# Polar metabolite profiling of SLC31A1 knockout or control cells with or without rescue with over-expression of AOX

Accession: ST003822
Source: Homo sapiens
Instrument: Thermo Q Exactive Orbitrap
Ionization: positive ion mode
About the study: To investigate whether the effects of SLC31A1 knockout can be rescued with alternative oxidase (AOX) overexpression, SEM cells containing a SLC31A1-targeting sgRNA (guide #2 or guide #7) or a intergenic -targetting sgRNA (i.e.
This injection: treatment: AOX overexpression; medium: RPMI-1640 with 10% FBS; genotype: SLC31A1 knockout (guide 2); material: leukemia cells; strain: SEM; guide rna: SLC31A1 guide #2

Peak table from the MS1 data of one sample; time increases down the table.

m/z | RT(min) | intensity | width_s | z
316.065 | 10.00 | 5.3e4 | 109 | -
255.049 | 10.00 | 4.2e4 | 19 | -
277.102 | 10.02 | 3.4e5 | 12 | -
129.018 | 10.02 | 3.1e5 | 24 | -
295.113 | 10.02 | 2.3e5 | 20 | -
615.150 | 10.02 | 1.7e5 | 15 | -
184.137 | 10.02 | 1.6e5 | 9 | -
451.119 | 10.02 | 1.2e5 | 22 | -
490.140 | 10.02 | 1.1e5 | 22 | -
338.119 | 10.02 | 9.6e4 | 63 | -
234.108 | 10.02 | 9.4e4 | 18 | -
324.058 | 10.02 | 8.2e4 | 12 | -
168.065 | 10.02 | 8.1e4 | 28 | -
259.092 | 10.02 | 7.9e4 | 36 | -
514.120 | 10.02 | 6.0e4 | 17 | -
233.085 | 10.02 | 5.9e4 | 19 | -
302.107 | 10.02 | 5.9e4 | 15 | -
445.137 | 10.02 | 5.8e4 | 38 | -
329.086 | 10.02 | 5.1e4 | 12 | -
442.099 | 10.02 | 4.7e4 | 30 | -
449.103 | 10.02 | 4.3e4 | 10 | -
173.201 | 10.04 | 2.0e5 | 560 | -
368.117 | 10.04 | 1.7e5 | 48 | -
380.117 | 10.04 | 1.3e5 | 65 | -
381.042 | 10.04 | 9.8e4 | 23 | -
366.101 | 10.04 | 7.0e4 | 102 | -
338.107 | 10.04 | 5.8e4 | 22 | -
161.165 | 10.04 | 5.8e4 | 126 | -
134.118 | 10.04 | 5.6e4 | 15 | -
455.121 | 10.04 | 5.5e4 | 41 | -
127.039 | 10.04 | 5.2e4 | 73 | -
325.075 | 10.07 | 3.3e5 | 21 | -
224.077 | 10.07 | 1.5e5 | 71 | -
414.076 | 10.07 | 1.3e5 | 18 | -
378.102 | 10.07 | 1.1e5 | 65 | -
481.098 | 10.07 | 9.9e4 | 22 | -
351.091 | 10.07 | 9.5e4 | 45 | -
208.045 | 10.07 | 7.6e4 | 68 | -
290.087 | 10.07 | 6.9e4 | 80 | -
234.061 | 10.07 | 6.6e4 | 39 | -
388.144 | 10.07 | 6.5e4 | 29 | -
235.093 | 10.07 | 6.1e4 | 29 | -
165.114 | 10.07 | 6.1e4 | 244 | -
262.092 | 10.07 | 5.9e4 | 31 | -
218.066 | 10.07 | 5.7e4 | 53 | -
444.078 | 10.07 | 5.6e4 | 11 | -
154.050 | 10.07 | 5.0e4 | 47 | -
344.058 | 10.07 | 4.5e4 | 23 | -
140.034 | 10.07 | 4.5e4 | 38 | -
118.079 | 10.07 | 4.1e4 | 9 | -
231.011 | 10.09 | 3.4e5 | 15 | -
384.076 | 10.09 | 2.2e5 | 9 | -
319.076 | 10.09 | 2.0e5 | 41 | -
226.056 | 10.09 | 1.7e5 | 14 | -
213.087 | 10.09 | 1.5e5 | 27 | -
265.103 | 10.09 | 1.2e5 | 67 | -
279.090 | 10.09 | 1.2e5 | 33 | -
242.066 | 10.09 | 1.1e5 | 31 | -
244.045 | 10.09 | 1.0e5 | 12 | -
233.077 | 10.09 | 1.0e5 | 22 | -
396.112 | 10.09 | 1.0e5 | 73 | -
203.066 | 10.09 | 1.0e5 | 15 | -
595.113 | 10.09 | 9.5e4 | 17 | -
129.066 | 10.09 | 8.0e4 | 22 | -
658.024 | 10.09 | 7.4e4 | 17 | -
217.082 | 10.09 | 6.9e4 | 10 | -
209.077 | 10.09 | 6.7e4 | 24 | -
172.061 | 10.09 | 6.4e4 | 18 | -
251.041 | 10.09 | 6.1e4 | 12 | -
309.227 | 10.09 | 6.0e4 | 131 | -
146.045 | 10.09 | 5.2e4 | 18 | -
195.003 | 10.09 | 4.9e4 | 11 | -
227.066 | 10.09 | 4.5e4 | 15 | -
152.071 | 10.09 | 4.4e4 | 199 | -
444.134 | 10.12 | 2.4e5 | 75 | -
88.112 | 10.12 | 1.8e5 | 114 | -
164.055 | 10.12 | 1.2e5 | 17 | -
318.081 | 10.12 | 9.8e4 | 23 | -
241.031 | 10.12 | 7.3e4 | 14 | -
439.019 | 10.12 | 7.0e4 | 8 | -
187.071 | 10.12 | 5.3e4 | 11 | -
155.082 | 10.12 | 4.8e4 | 134 | -
110.060 | 10.12 | 3.8e4 | 24 | -
144.138 | 10.15 | 7.4e4 | 280 | -
270.058 | 10.15 | 7.2e4 | 14 | -
359.069 | 10.15 | 7.0e4 | 12 | -
349.134 | 10.15 | 4.2e4 | 6 | -
358.097 | 10.17 | 2.1e5 | 45 | -
246.061 | 10.17 | 1.5e5 | 24 | -
206.066 | 10.17 | 1.2e5 | 23 | -
478.084 | 10.17 | 4.5e4 | 32 | -
250.056 | 10.17 | 4.5e4 | 20 | -
386.128 | 10.17 | 4.2e4 | 33 | -
125.023 | 10.17 | 3.5e4 | 11 | -
349.053 | 10.20 | 2.8e5 | 14 | -
363.053 | 10.20 | 2.4e5 | 23 | -
137.046 | 10.20 | 1.7e5 | 14 | -
529.082 | 10.20 | 7.4e4 | 26 | -
390.063 | 10.20 | 6.6e4 | 35 | -
248.124 | 10.20 | 5.9e4 | 15 | -
